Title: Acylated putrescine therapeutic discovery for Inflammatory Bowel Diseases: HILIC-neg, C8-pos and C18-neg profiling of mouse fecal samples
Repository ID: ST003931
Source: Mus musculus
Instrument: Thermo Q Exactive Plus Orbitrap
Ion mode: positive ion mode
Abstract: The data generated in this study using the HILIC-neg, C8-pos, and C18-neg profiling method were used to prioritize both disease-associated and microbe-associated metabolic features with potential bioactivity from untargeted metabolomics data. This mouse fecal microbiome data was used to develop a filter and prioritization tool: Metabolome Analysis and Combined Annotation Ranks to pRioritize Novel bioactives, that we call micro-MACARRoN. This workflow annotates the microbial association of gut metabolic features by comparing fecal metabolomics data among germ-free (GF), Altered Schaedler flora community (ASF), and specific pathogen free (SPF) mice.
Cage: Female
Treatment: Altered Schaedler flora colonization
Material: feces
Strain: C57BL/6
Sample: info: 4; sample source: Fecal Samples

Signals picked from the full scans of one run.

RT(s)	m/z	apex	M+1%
548	644.522	4.7e5	-
549	686.518	2.0e5	-
549	677.583	4.2e5	51
550	339.289	8.8e5	31
550	619.530	8.4e5	51
550	337.273	7.9e5	32
550	675.759	3.0e5	-
550	675.508	1.9e5	-
550	1000.788	4.7e5	79
550	762.560	3.1e5	-
550	736.544	5.3e5	51
550	708.511	4.3e5	52
550	327.078	3.1e5	30
550	674.439	3.0e5	81
550	686.765	2.2e5	-
550	607.389	3.7e5	50
550	747.406	1.9e5	-
551	702.413	3.9e5	39
551	713.608	2.3e5	40
551	730.635	2.4e5	46
551	695.597	2.3e5	-
551	800.617	4.7e5	53
551	776.560	3.9e5	48
551	735.589	3.1e5	65
551	898.519	3.1e5	-
551	601.559	2.9e5	-
551	682.634	2.8e5	51
551	676.010	2.6e5	-
551	1022.770	1.9e5	-
551	701.409	8.7e5	-
551	655.566	1.9e5	-
552	600.557	8.2e5	-
552	588.548	3.9e5	18
552	950.875	2.3e5	-
552	607.471	4.8e5	34
552	634.541	4.6e5	-
552	369.352	3.4e5	-
552	804.579	2.1e5	-
553	950.541	2.5e5	-
553	690.520	2.2e5	-
553	949.539	2.0e5	199
554	674.515	5.9e5	48
554	593.414	2.1e5	57
554	950.208	3.0e5	21
555	688.609	4.5e5	-
555	770.606	8.8e5	48
555	750.542	2.0e5	-
555	824.659	1.1e6	55
555	629.512	5.4e5	40
555	802.677	4.4e5	51
555	878.587	1.9e5	56
555	794.606	6.2e5	45
555	624.557	4.1e5	41
555	774.542	2.8e5	45
555	689.612	2.3e5	-
556	772.622	5.4e5	53
556	706.422	4.9e5	68
556	369.352	3.2e5	-
556	768.554	2.6e5	54
556	789.587	2.5e5	52
556	366.140	2.6e5	-
556	761.607	3.8e5	-
557	662.572	3.1e5	-
557	668.656	2.3e5	43
557	838.633	3.3e5	52
557	667.528	4.6e5	48
557	796.621	2.5e5	50
558	678.601	4.8e5	59
558	634.542	3.5e5	-
558	369.352	3.0e5	-
559	578.523	5.6e5	-
559	656.620	4.5e5	55
559	817.613	3.1e5	52
560	339.289	7.4e5	22
560	595.530	3.7e5	41
560	716.560	2.7e5	41
560	620.522	2.3e5	-
560	1006.741	3.1e5	61
561	822.643	2.3e5	60
561	814.633	7.2e5	58
561	670.635	2.3e5	-
561	634.541	2.3e5	-
561	581.436	5.9e5	45
561	428.426	3.8e5	28
561	545.510	3.4e5	44
561	594.563	2.6e5	40
561	411.399	2.5e5	27
561	619.392	2.2e5	45
562	585.502	7.3e5	44
562	682.635	3.7e5	49
562	623.502	2.8e5	44
562	704.617	3.8e5	48
562	599.502	3.3e5	40
562	683.599	2.3e5	-
562	601.475	2.1e5	34
563	598.560	2.5e5	-
563	880.686	2.8e5	46
563	831.696	1.9e5	-
564	605.513	2.6e5	47
564	579.535	2.4e5	-
564	601.518	1.9e5	48
564	353.267	5.4e5	-
564	568.567	3.3e5	-
564	369.352	2.8e5	-
564	866.671	2.2e5	51
565	748.622	1.9e5	-
565	634.541	2.2e5	40
565	596.598	2.0e5	47
566	765.586	6.0e5	48
566	760.630	2.5e5	35
566	621.546	2.4e5	-
566	546.512	2.2e5	27
567	603.534	7.7e5	42
567	339.289	7.6e5	26
567	838.675	4.3e5	51
567	545.509	4.7e5	-
567	816.693	3.1e5	52
567	662.573	5.8e5	54
568	594.583	2.5e5	43
568	840.648	1.9e5	65
568	667.528	9.0e5	45
569	642.587	2.8e5	-
569	640.624	6.1e5	49
569	662.606	4.8e5	48
570	369.352	2.6e5	-
570	279.232	2.5e5	22
570	670.635	3.3e5	-
570	593.599	4.9e5	41
571	692.617	3.9e5	44
571	772.622	2.6e5	-
572	752.558	1.9e5	57
572	688.622	3.8e5	45
572	666.640	3.3e5	48
572	774.638	2.1e5	51
572	780.591	2.0e5	53
573	791.602	4.9e5	54
573	684.651	4.3e5	47
573	628.553	2.7e5	62
573	631.528	2.4e5	42
573	671.550	2.2e5	-
573	575.502	2.1e5	40
573	678.604	2.3e5	-
574	894.702	3.4e5	47
574	685.517	2.3e5	53
574	857.606	1.9e5	60
574	872.722	2.2e5	54
574	679.431	4.6e5	46
575	682.635	2.4e5	55
575	704.617	2.7e5	-
577	832.610	3.7e5	60
577	787.670	2.9e5	56
577	341.305	6.1e5	23
578	369.352	3.0e5	-
578	831.713	2.4e5	-
578	913.571	2.2e5	98
579	596.562	3.8e5	43
579	580.603	2.0e5	50
579	852.691	7.1e5	55
579	830.709	4.3e5	-
579	721.595	3.4e5	-
579	339.290	2.1e5	29
579	813.686	3.6e5	51
580	756.591	3.2e5	44
580	780.591	7.2e5	48
580	603.533	2.0e5	41
581	676.622	4.3e5	41
581	654.640	4.0e5	49
581	624.237	2.2e5	51
582	369.352	3.2e5	-
582	636.557	1.9e5	-
582	882.702	7.3e5	52
582	861.723	2.7e5	32
583	706.633	1.0e6	46
583	684.651	8.7e5	54
583	860.720	4.4e5	-
584	567.457	2.9e5	45
584	813.569	2.5e5	60
584	536.438	2.5e5	48
584	369.352	1.9e5	-
584	654.604	3.3e5	43
585	661.518	3.6e5	44
585	613.407	2.1e5	-
586	449.154	5.4e5	-
586	613.908	1.9e5	62
586	664.625	1.9e5	44
586	651.533	2.9e5	37
586	686.607	2.5e5	41
587	626.591	6.6e5	46
587	627.534	3.5e5	40
587	648.573	1.9e5	52
587	670.613	2.3e5	47
587	545.541	2.3e5	-
588	369.352	3.1e5	-
588	751.565	2.3e5	54
588	842.664	3.0e5	53
588	859.644	2.3e5	62
589	629.549	2.4e5	40
589	408.309	6.9e5	-
589	950.932	4.7e5	164
590	361.327	7.2e5	-
